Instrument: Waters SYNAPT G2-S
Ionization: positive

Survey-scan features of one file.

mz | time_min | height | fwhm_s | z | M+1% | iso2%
151.922 | 1.71 | 2.1e3 | 40 | - | - | -
209.928 | 1.71 | 1.4e3 | 41 | 1 | 25 | -
286.921 | 1.71 | 6.2e2 | 33 | - | - | -
233.160 | 1.71 | 6.0e2 | 40 | - | - | -
223.908 | 1.71 | 4.8e2 | 32 | - | - | -
273.890 | 1.71 | 4.2e2 | 16 | - | - | -
241.884 | 1.71 | 4.2e2 | 41 | - | - | -
193.917 | 1.71 | 4.1e2 | 36 | - | - | -
196.888 | 1.71 | 3.6e2 | 36 | - | - | -
179.990 | 1.71 | 3.0e2 | 52 | - | - | -
255.877 | 1.71 | 2.7e2 | 16 | - | - | -
194.118 | 1.79 | 1.6e3 | 20 | - | - | -
110.035 | 1.79 | 1.5e3 | 12 | - | - | -
290.858 | 1.79 | 7.6e2 | 23 | - | - | -
156.042 | 1.79 | 4.4e2 | 28 | - | - | -
279.864 | 1.79 | 3.4e2 | 23 | - | - | -
173.079 | 1.85 | 3.4e3 | 25 | - | - | -
209.940 | 1.85 | 7.6e2 | 49 | - | - | -
269.912 | 1.85 | 7.3e2 | 48 | - | - | -
245.061 | 1.85 | 5.8e2 | 13 | - | - | -
227.883 | 1.85 | 5.4e2 | 28 | - | - | -
196.912 | 1.85 | 4.7e2 | 33 | - | - | -
178.123 | 1.85 | 4.6e2 | 16 | - | - | -
157.084 | 1.99 | 2.6e3 | 20 | - | - | -
243.045 | 1.99 | 9.2e2 | 15 | - | - | -
498.257 | 2.05 | 2.7e3 | 20 | - | - | -
136.076 | 2.13 | 2.5e3 | 20 | - | - | -
619.317 | 2.19 | 2.4e3 | 20 | - | - | -
213.109 | 2.19 | 2.3e3 | 29 | - | - | -
258.019 | 2.19 | 1.2e3 | 41 | - | - | -
524.276 | 2.27 | 2.3e3 | 20 | - | - | -
583.303 | 2.47 | 3.1e3 | 29 | - | - | -
221.138 | 2.47 | 2.5e3 | 29 | - | - | -
125.986 | 2.47 | 8.6e2 | 74 | - | - | -
123.081 | 2.61 | 2.1e3 | 17 | 1 | 16 | -
151.076 | 2.61 | 5.6e2 | 17 | - | - | -
265.104 | 2.61 | 5.5e2 | 28 | - | - | -
271.115 | 2.67 | 1.2e3 | 44 | - | - | -
179.064 | 2.67 | 5.8e2 | 78 | - | - | -
625.190 | 2.75 | 1.2e3 | 32 | 2 | 77 | -
